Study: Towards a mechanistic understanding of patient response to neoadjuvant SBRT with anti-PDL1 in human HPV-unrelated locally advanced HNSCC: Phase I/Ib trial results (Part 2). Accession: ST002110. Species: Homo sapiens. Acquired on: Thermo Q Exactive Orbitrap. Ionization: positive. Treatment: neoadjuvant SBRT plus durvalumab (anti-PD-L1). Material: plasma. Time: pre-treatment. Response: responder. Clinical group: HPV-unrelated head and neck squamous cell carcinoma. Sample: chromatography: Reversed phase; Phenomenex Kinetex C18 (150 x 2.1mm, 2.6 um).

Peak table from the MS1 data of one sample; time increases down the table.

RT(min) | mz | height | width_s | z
1.88 | 363.064 | 8.6e4 | 2 | -
1.88 | 508.375 | 7.8e4 | 6 | -
1.88 | 363.035 | 7.7e4 | 5 | -
1.88 | 153.091 | 7.5e4 | 6 | -
1.88 | 207.159 | 7.4e4 | 3 | -
1.88 | 412.284 | 7.4e4 | 2 | -
1.88 | 354.931 | 6.4e4 | 7 | -
1.88 | 121.023 | 5.6e4 | 3 | -
1.88 | 132.055 | 5.6e4 | 7 | -
1.88 | 238.086 | 3.7e5 | 2 | 1
1.88 | 95.060 | 1.6e5 | 10 | -
1.88 | 482.323 | 1.2e5 | 7 | -
1.88 | 197.545 | 1.1e5 | 2 | -
1.88 | 813.682 | 1.1e5 | 7 | -
1.88 | 369.018 | 1.0e5 | 4 | -
1.88 | 189.979 | 9.8e4 | 4 | -
1.88 | 256.096 | 7.8e4 | 2 | -
1.88 | 165.991 | 6.8e4 | 4 | -
1.88 | 123.964 | 6.2e4 | 4 | -
1.89 | 182.096 | 3.2e5 | 2 | -
1.89 | 196.038 | 2.4e5 | 2 | -
1.89 | 208.075 | 2.2e5 | 2 | -
1.89 | 223.086 | 1.8e5 | 2 | -
1.89 | 330.264 | 1.3e5 | 1 | -
1.89 | 195.038 | 1.0e5 | 1 | -
1.89 | 98.079 | 8.9e4 | 6 | -
1.89 | 110.518 | 8.6e4 | 5 | -
1.89 | 311.150 | 7.4e4 | 3 | -
1.89 | 142.123 | 7.4e4 | 3 | -
1.89 | 197.036 | 6.6e4 | 1 | -
1.89 | 689.558 | 6.4e4 | 6 | -
1.89 | 212.164 | 5.6e4 | 3 | -
1.89 | 108.067 | 5.3e4 | 5 | -
1.89 | 228.013 | 5.3e4 | 6 | -
1.89 | 305.185 | 3.7e5 | 2 | -
1.89 | 164.136 | 1.1e5 | 2 | -
1.89 | 291.052 | 1.1e5 | 3 | -
1.89 | 113.020 | 3.4e4 | 3 | -
1.90 | 450.320 | 3.5e5 | 2 | 1
1.90 | 386.289 | 1.9e5 | 2 | -
1.90 | 493.317 | 1.4e5 | 1 | -
1.90 | 748.429 | 9.9e4 | 1 | -
1.90 | 116.070 | 9.0e4 | 7 | -
1.90 | 271.274 | 7.2e4 | 2 | -
1.91 | 318.657 | 2.5e5 | 2 | -
1.91 | 184.073 | 2.3e5 | 3 | -
1.91 | 296.146 | 2.1e5 | 2 | 2
1.91 | 788.610 | 1.7e5 | 7 | -
1.91 | 318.300 | 1.7e5 | 1 | -
1.91 | 121.966 | 1.6e5 | 4 | -
1.91 | 186.131 | 1.6e5 | 2 | -
1.91 | 432.310 | 1.5e5 | 2 | -
1.91 | 599.262 | 1.4e5 | 3 | 1
1.91 | 807.572 | 1.3e5 | 6 | -
1.91 | 812.614 | 1.3e5 | 5 | -
1.91 | 589.234 | 1.3e5 | 4 | -
1.91 | 285.289 | 1.3e5 | 1 | -
1.91 | 380.255 | 1.2e5 | 7 | -
1.91 | 211.169 | 1.2e5 | 2 | -
1.91 | 185.115 | 1.1e5 | 3 | -
1.91 | 648.335 | 1.1e5 | 2 | -
1.91 | 811.668 | 1.1e5 | 7 | -
1.91 | 131.962 | 1.1e5 | 3 | -
1.91 | 102.066 | 1.0e5 | 8 | -
1.91 | 590.233 | 9.8e4 | 3 | -
1.91 | 841.341 | 9.3e4 | 3 | -
1.91 | 706.335 | 8.5e4 | 2 | -
1.91 | 362.652 | 8.3e4 | 1 | -
1.91 | 213.184 | 7.9e4 | 2 | -
1.91 | 134.530 | 7.6e4 | 7 | -
1.91 | 149.060 | 7.1e4 | 3 | -
1.91 | 758.567 | 5.9e4 | 5 | -
1.91 | 247.166 | 5.4e4 | 7 | -
1.91 | 768.552 | 5.1e4 | 5 | -
1.91 | 196.025 | 4.5e4 | 4 | -
1.91 | 213.141 | 4.1e4 | 2 | -
1.91 | 524.299 | 2.5e5 | 2 | -
1.91 | 105.042 | 2.1e5 | 5 | -
1.91 | 363.216 | 2.1e5 | 1 | -
1.91 | 98.984 | 2.0e5 | 2 | -
1.91 | 307.201 | 1.8e5 | 2 | -
1.91 | 155.047 | 1.6e5 | 1 | -
1.91 | 588.235 | 1.4e5 | 2 | -
1.91 | 129.958 | 1.2e5 | 2 | -
1.91 | 255.206 | 1.1e5 | 3 | -
1.91 | 785.652 | 9.8e4 | 4 | 1
1.91 | 598.264 | 8.0e4 | 3 | -
1.91 | 458.347 | 6.9e4 | 1 | -
1.91 | 133.960 | 6.7e4 | 2 | -
1.91 | 759.636 | 5.8e4 | 5 | -
1.91 | 124.999 | 4.6e4 | 2 | -
1.91 | 86.095 | 4.6e4 | 2 | -
1.91 | 131.956 | 4.5e4 | 3 | -
1.91 | 217.985 | 4.4e4 | 5 | -
1.92 | 524.799 | 2.7e5 | 2 | 2
1.92 | 140.011 | 1.2e5 | 3 | -
1.92 | 591.232 | 6.8e4 | 3 | -
1.92 | 814.686 | 6.5e4 | 4 | -
1.92 | 675.542 | 3.9e5 | 7 | -
1.92 | 368.279 | 2.9e5 | 1 | 1
1.92 | 806.569 | 2.5e5 | 7 | -
1.92 | 810.600 | 2.4e5 | 8 | 1
1.92 | 808.582 | 2.0e5 | 4 | -
1.92 | 160.996 | 2.0e5 | 5 | -
1.92 | 306.151 | 1.1e5 | 2 | -
1.92 | 388.305 | 9.6e4 | 2 | -
1.92 | 200.164 | 9.4e4 | 1 | -
1.92 | 319.159 | 9.2e4 | 3 | -
1.92 | 734.568 | 9.1e4 | 7 | -
1.92 | 780.553 | 8.3e4 | 2 | -
1.92 | 558.261 | 7.2e4 | 2 | -
1.92 | 677.549 | 6.3e4 | 4 | -
1.92 | 288.289 | 5.2e4 | 1 | -
1.93 | 244.190 | 3.3e5 | 2 | -
1.93 | 466.315 | 3.2e5 | 2 | 1
1.93 | 356.279 | 2.7e5 | 1 | 1
1.93 | 732.608 | 8.9e4 | 7 | -
1.93 | 483.342 | 8.6e4 | 2 | -
1.93 | 703.572 | 7.0e4 | 6 | -
1.93 | 362.217 | 6.6e4 | 2 | -
1.93 | 200.237 | 6.6e4 | 2 | -
1.93 | 757.621 | 4.2e4 | 4 | -
1.93 | 510.355 | 4.1e4 | 4 | -
1.94 | 512.334 | 2.7e5 | 2 | 1
1.94 | 478.328 | 7.5e4 | 1 | -
1.94 | 412.284 | 6.0e4 | 2 | -
1.94 | 448.305 | 2.4e5 | 2 | 1
1.94 | 214.253 | 4.9e4 | 2 | -
1.95 | 239.117 | 2.7e5 | 2 | 1
1.95 | 358.295 | 1.0e5 | 1 | -
1.95 | 310.154 | 8.2e4 | 2 | -
1.95 | 289.641 | 6.7e4 | 3 | -
1.95 | 227.200 | 3.8e4 | 4 | -
1.95 | 544.337 | 1.6e5 | 2 | 1
1.95 | 330.245 | 1.3e5 | 1 | -
1.95 | 290.139 | 9.1e4 | 3 | -
1.95 | 340.050 | 6.2e4 | 2 | -
1.95 | 144.837 | 5.5e4 | 5 | -
1.96 | 188.041 | 3.9e5 | 1 | -
1.96 | 193.088 | 3.7e5 | 1 | -
1.96 | 269.258 | 2.8e5 | 2 | -
1.96 | 236.094 | 2.7e5 | 1 | -
1.96 | 701.558 | 2.1e5 | 6 | 1
1.96 | 208.554 | 1.7e5 | 1 | -
1.96 | 731.605 | 1.6e5 | 8 | -
1.96 | 676.546 | 1.3e5 | 8 | -
1.96 | 380.053 | 1.2e5 | 1 | -
1.96 | 310.191 | 1.2e5 | 1 | -
1.96 | 395.180 | 1.2e5 | 2 | -
1.96 | 370.025 | 1.1e5 | 1 | -
1.96 | 209.053 | 1.1e5 | 1 | -
1.96 | 113.518 | 9.7e4 | 10 | -
1.96 | 756.552 | 9.2e4 | 2 | 1
1.96 | 191.072 | 8.5e4 | 1 | -
1.96 | 302.305 | 8.3e4 | 1 | -
1.96 | 582.104 | 7.8e4 | 1 | -
1.96 | 372.021 | 7.6e4 | 2 | -
1.96 | 394.680 | 7.4e4 | 1 | -
1.96 | 420.247 | 4.8e4 | 3 | -
1.96 | 812.672 | 4.5e4 | 8 | -
1.96 | 338.341 | 4.3e4 | 2 | -
1.96 | 83.082 | 3.2e4 | 2 | -
1.96 | 223.096 | 3.3e5 | 1 | -
1.96 | 275.057 | 2.7e5 | 2 | -
1.96 | 181.086 | 2.6e5 | 1 | -
1.96 | 813.618 | 6.5e4 | 5 | 1
1.96 | 735.572 | 6.1e4 | 5 | -
1.96 | 758.623 | 3.9e4 | 2 | -
1.96 | 213.196 | 3.5e4 | 2 | -
1.97 | 343.295 | 1.9e5 | 2 | -
1.97 | 241.107 | 6.0e4 | 1 | -
1.97 | 114.516 | 4.7e4 | 5 | -
1.99 | 372.310 | 1.4e5 | 1 | -
1.99 | 186.131 | 1.3e5 | 2 | -
1.99 | 423.288 | 4.6e4 | 1 | -
1.99 | 166.086 | 4.3e4 | 2 | -
1.99 | 214.180 | 4.2e4 | 3 | -
1.99 | 832.583 | 3.5e4 | 3 | -
1.99 | 227.164 | 3.3e4 | 2 | -
1.99 | 344.014 | 2.8e4 | 3 | -
1.99 | 382.271 | 2.6e4 | 2 | -
1.99 | 690.561 | 2.4e4 | 3 | -
1.99 | 226.180 | 2.3e4 | 2 | -
1.99 | 357.301 | 2.2e4 | 2 | -
1.99 | 588.235 | 2.1e4 | 2 | -
1.99 | 177.951 | 1.9e4 | 3 | -
1.99 | 748.526 | 1.8e4 | 4 | -
1.99 | 811.604 | 1.3e5 | 2 | -
1.99 | 125.096 | 3.4e4 | 1 | -
1.99 | 136.112 | 2.2e4 | 3 | -
1.99 | 787.663 | 2.0e4 | 5 | -
1.99 | 151.111 | 1.9e4 | 2 | -
1.99 | 144.837 | 1.9e4 | 3 | -
1.99 | 836.616 | 1.8e4 | 4 | -
1.99 | 182.018 | 1.7e4 | 3 | -
1.99 | 186.987 | 1.7e4 | 3 | -
1.99 | 200.972 | 1.6e4 | 3 | -
1.99 | 342.278 | 1.5e4 | 3 | -
2.00 | 398.326 | 2.2e5 | 1 | -
2.00 | 269.074 | 1.7e5 | 2 | -
